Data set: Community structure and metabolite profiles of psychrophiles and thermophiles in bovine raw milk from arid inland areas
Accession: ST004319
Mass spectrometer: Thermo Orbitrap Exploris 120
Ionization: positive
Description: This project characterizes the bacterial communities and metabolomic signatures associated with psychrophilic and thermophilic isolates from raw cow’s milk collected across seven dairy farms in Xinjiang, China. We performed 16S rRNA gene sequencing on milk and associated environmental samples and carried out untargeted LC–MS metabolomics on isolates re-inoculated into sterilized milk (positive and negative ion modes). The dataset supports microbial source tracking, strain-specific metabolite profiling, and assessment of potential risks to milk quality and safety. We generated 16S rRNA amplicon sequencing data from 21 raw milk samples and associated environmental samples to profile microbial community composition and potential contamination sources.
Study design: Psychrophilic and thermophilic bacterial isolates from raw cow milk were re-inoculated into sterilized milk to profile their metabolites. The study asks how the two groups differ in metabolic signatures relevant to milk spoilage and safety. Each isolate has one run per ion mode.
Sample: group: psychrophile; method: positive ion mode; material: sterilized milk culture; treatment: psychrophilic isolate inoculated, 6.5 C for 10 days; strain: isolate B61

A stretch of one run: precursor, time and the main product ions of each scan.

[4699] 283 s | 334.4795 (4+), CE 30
193.1407 458
202.1079 999
291.6461 380
402.2169 362
523.3246 378
546.7787 360
690.3236 397

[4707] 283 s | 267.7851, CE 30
143.0946 690
152.3937 480
193.1391 841
202.1084 999

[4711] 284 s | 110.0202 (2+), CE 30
68.9934 33
77.9988 453
86.0065 39
87.0041 999
87.5054 48
88.0042 71
89.5068 523
90.0084 36
98.5122 562
99.0135 43
99.5123 73
110.0202 389
113.9638 272
131.9744 140
154.9905 78

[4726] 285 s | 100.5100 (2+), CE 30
55.0181 34
55.0545 36
56.9651 44
59.0605 999
60.0445 109
79.0180 153
81.5207 31
88.0232 33
90.5261 121
102.0339 99
111.0393 32

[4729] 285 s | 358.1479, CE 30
50.6394 486
56.6975 578
59.4624 594
77.6528 512
102.7258 510
146.3438 486
358.1499 999

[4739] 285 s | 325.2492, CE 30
81.0701 864
102.0919 797
123.1178 999
144.1321 694
279.8820 521

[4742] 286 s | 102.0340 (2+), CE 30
56.9649 225
58.5047 99
59.0604 117
60.0446 36
61.0073 51
67.5100 123
70.0127 373
76.5153 33
79.0180 999
79.5198 46
81.5207 134
88.0233 198
90.5260 354
91.0278 35
99.5313 70
102.0339 68

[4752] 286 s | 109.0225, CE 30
42.0339 203
77.0012 35
77.9988 374
86.0064 97
87.0041 999
96.0094 47

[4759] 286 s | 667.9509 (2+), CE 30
385.2722 999
476.3231 694
476.8182 770
485.2848 752
667.9508 783
777.4844 599

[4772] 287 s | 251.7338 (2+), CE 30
57.0701 326
58.0653 86
58.8069 71
63.0677 87
80.6320 73
96.0354 73
159.1265 167
195.6711 999
196.1734 188
288.2281 73
373.3074 199
374.3034 92
390.3361 388
391.3339 85
452.7178 92

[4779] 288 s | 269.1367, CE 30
67.0071 162
72.9671 173
81.8580 156
110.5744 160
167.2788 148
269.1371 999

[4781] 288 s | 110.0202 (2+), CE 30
68.9934 31
77.9988 453
86.0065 37
87.0041 999
87.5053 51
88.0043 67
89.5068 526
90.0083 43
98.5122 575
99.0136 50
99.5124 80
110.0202 454
113.9639 271
131.9744 143
154.9905 82

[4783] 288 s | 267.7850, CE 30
50.0119 377
81.0702 519
102.0916 609
123.1171 999
136.0624 481
143.0947 523
189.1206 327
202.1081 418

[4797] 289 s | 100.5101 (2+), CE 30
51.2170 54
55.0179 63
59.0605 999
60.0445 130
67.5103 53
70.0126 68
79.0181 213
121.5313 49
127.3771 55
170.4398 56
178.8689 58
183.2647 55
195.6156 49

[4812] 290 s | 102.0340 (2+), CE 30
56.9649 190
58.5047 83
59.0605 154
60.0446 35
61.0076 32
67.5101 128
70.0127 398
79.0180 999
79.5199 38
81.5207 115
88.0232 234
90.5259 318
99.5313 69
102.0340 98

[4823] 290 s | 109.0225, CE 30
42.0339 214
77.0012 35
77.9989 388
86.0065 102
87.0042 999
96.0095 39

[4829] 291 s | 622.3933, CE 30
110.0712 999
225.0994 482
324.1639 250
422.2787 253

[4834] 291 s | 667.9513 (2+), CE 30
145.9962 641
184.1707 999
362.1197 743
482.1090 772
1117.3251 691

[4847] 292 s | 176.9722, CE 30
45.1145 815
53.8749 788
63.8234 689
85.4742 707
88.0221 791
114.9724 999
122.5890 719
145.2069 682
169.7080 752

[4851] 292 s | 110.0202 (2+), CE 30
68.9935 31
77.9989 457
86.0066 40
87.0042 999
87.5055 56
88.0044 71
89.5069 580
90.0085 44
98.5122 590
99.0135 48
99.5124 78
110.0203 462
113.9639 272
118.5278 33
131.9745 143
154.9906 81

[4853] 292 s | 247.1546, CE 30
66.4397 150
76.5196 161
98.9895 141
123.6103 140
124.0871 999
147.3885 143
168.1686 130
178.5844 175

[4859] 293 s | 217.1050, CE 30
73.3162 175
94.4583 142
149.0216 168
163.2640 133
217.1052 999

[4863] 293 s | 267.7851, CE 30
50.0158 630
81.0701 867
86.1068 572
102.0912 590
123.1172 999

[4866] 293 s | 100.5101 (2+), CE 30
55.0543 31
56.9650 34
59.0605 999
60.0445 95
79.0180 103
83.0857 35
88.0234 35
90.5260 92
102.0341 81

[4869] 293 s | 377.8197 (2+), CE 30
79.3883 153
84.0809 182
102.0916 183
139.1794 155
146.3303 187
165.3096 167
166.8640 155
184.1340 640
234.1776 999
234.6801 243
302.1970 324
327.2290 240

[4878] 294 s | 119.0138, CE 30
43.0180 50
58.0652 72
59.0731 185
72.0810 999

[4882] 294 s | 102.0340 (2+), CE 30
56.9649 203
58.5046 104
59.0606 135
60.0445 35
61.0078 35
67.5102 127
70.0127 351
79.0180 999
79.5199 34
81.5207 108
85.0287 31
88.0233 209
90.5261 333
99.5314 52
102.0339 76

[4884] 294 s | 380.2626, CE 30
52.3271 114
57.6079 111
83.5428 112
86.2777 119
218.1537 999
219.1605 278
276.6297 125

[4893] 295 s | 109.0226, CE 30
42.0340 217
77.0012 41
77.9989 395
86.0065 83
87.0042 999
96.0095 41

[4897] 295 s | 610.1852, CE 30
73.0468 433
80.9213 187
85.9602 207
91.0576 275
180.9167 197
221.0859 209
239.0946 421
281.0485 177
285.0098 773
290.8287 173
334.6870 178
355.0706 999
418.9979 246
515.0009 179

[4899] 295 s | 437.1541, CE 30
111.9737 278
194.1162 401
377.1324 351
437.1550 999

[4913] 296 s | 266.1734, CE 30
145.4160 152
266.1744 999

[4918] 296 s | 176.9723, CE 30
45.0254 867
73.0417 914
111.8531 999

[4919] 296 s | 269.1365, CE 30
55.8600 307
59.8215 268
71.8740 291
92.6914 309
133.8549 290
137.5299 302
143.5947 273
269.1375 999

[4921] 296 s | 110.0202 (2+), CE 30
68.9934 32
77.9988 443
86.0065 33
87.0041 999
87.5055 55
88.0043 77
89.5068 529
90.0082 36
98.5122 577
99.0135 50
99.5124 87
110.0202 454
113.9638 267
131.9744 141
154.9905 84

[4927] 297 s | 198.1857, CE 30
55.0545 447
69.0701 634
71.0856 387
74.0968 858
81.0700 392
83.0857 999
86.0608 317
93.0700 349
97.1015 820
100.0759 686
107.0861 389
163.1490 775
181.1595 369
198.1871 758

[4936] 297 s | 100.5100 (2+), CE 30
55.0544 42
59.0605 999
60.0445 114
79.0179 88
83.0858 31
90.5260 70
102.0340 82

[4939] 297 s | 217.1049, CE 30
50.9189 126
73.9302 116
152.1517 122
217.1051 999

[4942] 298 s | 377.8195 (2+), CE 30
79.5501 87
84.0809 330
93.6926 79
102.0916 215
123.1172 241
224.4147 96
225.0913 84
234.1780 999
234.6796 325
284.1863 268
288.2895 114
302.1953 433
424.3064 160

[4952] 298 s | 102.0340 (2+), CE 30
56.9649 226
58.5047 81
59.0605 149
60.0446 43
61.0077 39
67.5101 145
70.0127 385
79.0180 999
79.5197 44
81.5206 140
85.0286 32
88.0232 255
90.5260 407
99.5313 66
102.0340 78

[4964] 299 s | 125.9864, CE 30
42.0341 933
43.0180 631
43.0374 295
62.9183 313
84.9600 939
108.0446 999

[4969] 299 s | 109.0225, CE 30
42.0340 195
77.0012 36
77.9989 373
86.0065 91
87.0042 999
96.0096 36

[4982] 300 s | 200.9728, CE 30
65.7257 855
105.4835 880
162.5323 999

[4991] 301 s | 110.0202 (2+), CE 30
68.9934 36
77.9988 452
86.0065 39
87.0041 999
87.5055 59
88.0043 90
89.5068 527
90.0084 38
98.5121 598
99.0135 48
99.5123 100
110.0202 472
113.9638 264
118.5277 32
131.9744 140
154.9904 84

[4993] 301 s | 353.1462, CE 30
60.8346 70
103.0754 129
119.1064 74
133.4946 69
183.5072 66
202.4590 69
353.1455 999

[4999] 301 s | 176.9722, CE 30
55.5226 875
66.3063 934
69.0288 900
72.2659 966
88.7554 950
112.7928 962
153.1987 937
155.8077 999

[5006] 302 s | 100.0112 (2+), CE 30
55.0544 47
59.0605 999
60.0445 116
72.0447 41
83.0858 45

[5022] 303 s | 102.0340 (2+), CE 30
56.9649 194
58.5047 59
59.0605 181
60.0445 37
67.5100 110
70.0127 349
79.0180 999
81.5205 117
85.0286 33
88.0232 272
90.5260 375
99.5313 73
102.0340 99
111.0396 32

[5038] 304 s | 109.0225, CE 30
42.0340 185
77.0012 42
77.9989 327
86.0065 95
87.0042 999
96.0095 42

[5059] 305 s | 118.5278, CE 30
55.0545 39
58.0654 86
59.0731 109
72.0810 999

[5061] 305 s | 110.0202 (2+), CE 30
68.9934 35
77.9989 452
86.0066 35
87.0042 999
87.5055 54
88.0043 115
89.5068 575
90.0083 46
98.5122 639
99.0135 59
99.5124 131
110.0202 522
113.9639 272
118.5279 31
131.9745 142
154.9905 84

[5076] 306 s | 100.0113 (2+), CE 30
55.0180 32
59.0605 999
60.0446 108
72.0445 34
72.0811 34
83.0855 33

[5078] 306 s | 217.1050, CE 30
86.0969 338
95.0976 114
98.9056 109
128.1074 294
170.1188 181
217.1048 999

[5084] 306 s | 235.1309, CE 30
53.9743 56
68.9068 51
86.0965 999
132.9747 54
177.0546 64
235.1301 288

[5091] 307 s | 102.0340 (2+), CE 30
56.9649 333
58.5046 57
59.0605 407
60.0445 95
61.0072 56
67.5101 137
70.0127 294
79.0180 991
81.5207 335
85.0286 66
88.0233 222
90.5260 853
91.0279 55
99.5312 142
102.0340 999
110.5417 105
111.0392 130
122.5473 190

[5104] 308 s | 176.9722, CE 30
43.8871 865
54.6116 866
54.6309 776
60.9926 809
65.8623 781
66.7747 943
68.0387 898
73.8105 877
113.3410 999
114.9722 966

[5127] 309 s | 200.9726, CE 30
61.8007 861
102.0922 999

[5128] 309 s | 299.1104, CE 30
102.4314 545
127.8439 526
149.0151 509
299.1086 999

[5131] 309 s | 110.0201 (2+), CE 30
68.9934 36
77.9988 454
86.0065 39
87.0041 999
87.5053 53
88.0043 138
89.5068 589
90.0084 39
90.5069 37
98.5121 640
99.0134 47
99.5123 157
110.0201 535
113.9638 278
118.5277 30
131.9743 130
154.9904 92

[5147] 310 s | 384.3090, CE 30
114.9249 26
384.3088 999

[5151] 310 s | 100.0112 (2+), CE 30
55.0544 43
59.0605 999
60.0446 103
83.0858 44

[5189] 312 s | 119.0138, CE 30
59.0731 182
72.0810 999
73.0846 66

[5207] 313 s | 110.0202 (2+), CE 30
77.9989 470
86.0066 37
87.0042 999
87.5054 55
88.0044 160
88.5032 30
89.5069 408
90.0086 33
90.5070 36
97.0097 36
98.5122 514
99.0136 42
99.5124 151
110.0202 239
113.9639 253
131.9744 114
154.9905 49

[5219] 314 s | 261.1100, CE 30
51.1483 710
85.3861 515
261.1061 999

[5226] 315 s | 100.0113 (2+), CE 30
55.0544 52
59.0605 999
60.0445 92
72.0449 40
83.0857 62

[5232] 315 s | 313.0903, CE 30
57.0697 999
200.1412 893
308.9040 864

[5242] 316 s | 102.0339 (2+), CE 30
56.9649 197
58.5049 51
59.0606 284
60.0446 65
61.0076 48
67.5101 109
70.0127 383
79.0180 999
79.5196 35
81.5207 147
85.0285 51
88.0233 211
90.5259 365
99.5314 72
102.0339 106

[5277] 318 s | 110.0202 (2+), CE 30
77.9989 432
86.0065 36
87.0042 999
87.5055 52
88.0043 166
88.5032 48
89.5068 403
90.5071 41
97.0097 37
98.5122 513
99.0135 39
99.5124 177
110.0202 256
113.9639 253
131.9744 110
154.9905 48

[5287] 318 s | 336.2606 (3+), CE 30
109.8829 158
123.1172 623
139.8189 192
143.0947 221
143.9649 187
168.0577 165
193.1384 209
202.1082 999
283.2646 658
302.1966 404
312.2550 542
312.7564 253
340.3219 786
408.2484 163
512.2170 192
583.4674 209
833.6346 187
899.6548 202

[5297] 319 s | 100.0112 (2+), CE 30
55.0182 55
59.0604 999
60.0448 80
116.8113 60
126.1385 61

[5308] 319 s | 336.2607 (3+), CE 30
117.4172 124
123.1170 999
126.1295 120
143.0949 516
145.0498 244
184.1341 348
202.1081 980
206.2103 132
243.9297 141
245.1513 170
283.2637 513
284.2667 148
312.2552 550
324.2159 168
340.3213 937
540.4274 165

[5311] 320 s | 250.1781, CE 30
71.2296 14
250.1782 999

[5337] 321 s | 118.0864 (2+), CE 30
51.8658 10
58.0654 13
58.0788 11
59.0730 24
72.0809 245
75.5500 11
91.0546 12
93.0817 10
118.0864 999
193.5535 10

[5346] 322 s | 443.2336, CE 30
443.0711 7
443.2332 999
443.3611 6
443.3955 6
